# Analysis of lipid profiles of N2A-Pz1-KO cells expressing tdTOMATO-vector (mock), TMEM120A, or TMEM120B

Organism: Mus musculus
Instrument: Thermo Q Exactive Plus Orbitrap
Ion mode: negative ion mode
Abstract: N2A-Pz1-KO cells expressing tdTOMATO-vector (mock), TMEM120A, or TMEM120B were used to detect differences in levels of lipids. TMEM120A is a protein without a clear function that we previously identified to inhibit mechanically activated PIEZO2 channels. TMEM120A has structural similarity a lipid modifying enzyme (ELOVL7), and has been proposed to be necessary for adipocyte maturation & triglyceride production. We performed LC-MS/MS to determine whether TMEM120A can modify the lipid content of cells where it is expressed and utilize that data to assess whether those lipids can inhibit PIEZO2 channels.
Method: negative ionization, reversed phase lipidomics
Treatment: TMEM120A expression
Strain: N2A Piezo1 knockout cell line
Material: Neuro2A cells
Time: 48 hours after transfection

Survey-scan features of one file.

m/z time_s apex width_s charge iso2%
380.2285 703 6.6e4 5 - -
474.3618 704 1.9e5 8 - -
250.9760 704 1.9e5 4 - -
811.5549 704 1.3e5 7 - -
533.9997 704 1.0e5 10 - -
352.2241 704 9.1e4 11 - -
385.2355 704 5.2e4 8 - -
423.2598 704 5.0e4 6 - -
609.2609 704 1.7e5 12 - -
213.1860 704 9.0e4 16 - -
393.2816 704 8.0e4 4 - -
347.1508 704 6.2e4 3 - -
435.2515 704 5.9e4 2 - -
437.2885 705 3.1e5 10 1 -
427.0535 705 2.3e5 29 - -
507.2698 705 2.0e5 8 - -
343.2723 705 1.9e5 5 - -
353.3057 705 9.7e4 15 - -
399.2513 705 9.5e4 26 - -
269.2121 705 9.2e4 5 - -
385.3433 705 8.8e4 8 - -
373.2747 705 7.8e4 16 - -
810.2603 705 6.1e4 8 - -
297.2430 705 5.4e4 5 - -
436.2921 705 1.9e5 9 - -
810.5517 705 1.9e5 10 - -
250.1449 705 1.0e5 24 - -
233.0814 705 8.5e4 7 - -
589.2730 705 7.1e4 8 - -
491.3584 705 6.3e4 3 - -
422.2470 705 6.0e4 3 - -
466.0120 705 5.7e4 11 - -
239.0337 705 5.0e4 10 - -
367.2407 706 9.0e4 7 - -
495.2701 706 7.7e4 10 - -
610.3992 706 6.5e4 8 - -
443.2471 706 1.1e5 8 - -
522.4522 706 8.2e4 7 - -
513.2416 706 6.4e4 3 - -
595.3974 706 5.9e4 9 - -
508.2729 706 5.9e4 4 - -
427.3214 706 5.1e4 5 - -
780.5053 706 5.1e4 11 - -
217.0029 707 3.1e5 16 - -
427.2519 707 9.3e4 7 - -
1016.7557 707 7.9e4 5 1 -
404.2673 707 7.3e4 3 - -
385.3131 707 5.3e4 3 - -
416.2416 707 5.0e4 5 - -
463.0115 707 2.8e5 44 - -
227.0539 707 2.7e5 7 - -
355.2851 707 1.1e5 10 - -
958.5289 707 5.9e4 9 - -
432.0511 707 5.6e4 5 - -
341.2501 707 5.1e4 13 - -
573.4862 708 7.4e4 9 - -
487.4112 708 4.8e4 8 - -
500.9666 708 5.5e4 9 - -
420.2420 709 1.0e5 17 - -
330.2694 709 8.6e4 11 - -
433.0447 709 8.2e4 16 - -
376.2761 709 7.8e4 8 - -
491.3585 709 4.8e4 7 - -
302.9936 709 4.8e4 10 - -
787.9279 709 4.7e4 4 - -
374.2765 710 1.8e5 10 - -
796.5268 710 1.7e5 12 - -
770.4765 710 4.7e4 10 - -
365.2363 710 2.2e5 12 - -
876.5248 710 2.1e5 11 1 -
318.2535 710 1.7e5 14 - -
469.3532 710 7.6e4 11 - -
204.9421 710 6.8e4 5 - -
352.2548 711 1.2e5 10 - -
375.2729 711 3.2e5 11 - -
433.2546 711 1.6e5 10 - -
320.2674 711 9.8e4 10 - -
465.4311 711 8.1e4 8 - -
475.0302 711 7.2e4 7 - -
227.1652 711 4.9e4 13 - -
583.2449 712 7.8e4 17 - -
589.5199 712 6.8e4 11 - -
329.2695 712 6.0e4 12 - -
525.4884 712 5.3e4 7 - -
502.2452 712 5.2e4 17 - -
791.4888 713 8.5e4 16 1 -
478.2936 713 6.1e4 15 - -
404.9875 714 4.9e4 16 - -
805.4888 715 7.7e4 11 - -
472.2736 715 7.2e4 9 - -
515.2572 715 6.3e4 11 - -
927.5389 715 6.2e4 21 - -
611.5021 715 6.0e4 9 - -
261.0243 715 5.3e4 10 - -
226.0576 715 1.7e5 24 - -
201.0255 715 1.5e5 31 - -
369.3008 715 1.4e5 12 - -
451.2828 715 8.4e4 9 - -
392.2416 715 8.4e4 10 - -
411.2959 715 7.0e4 11 - -
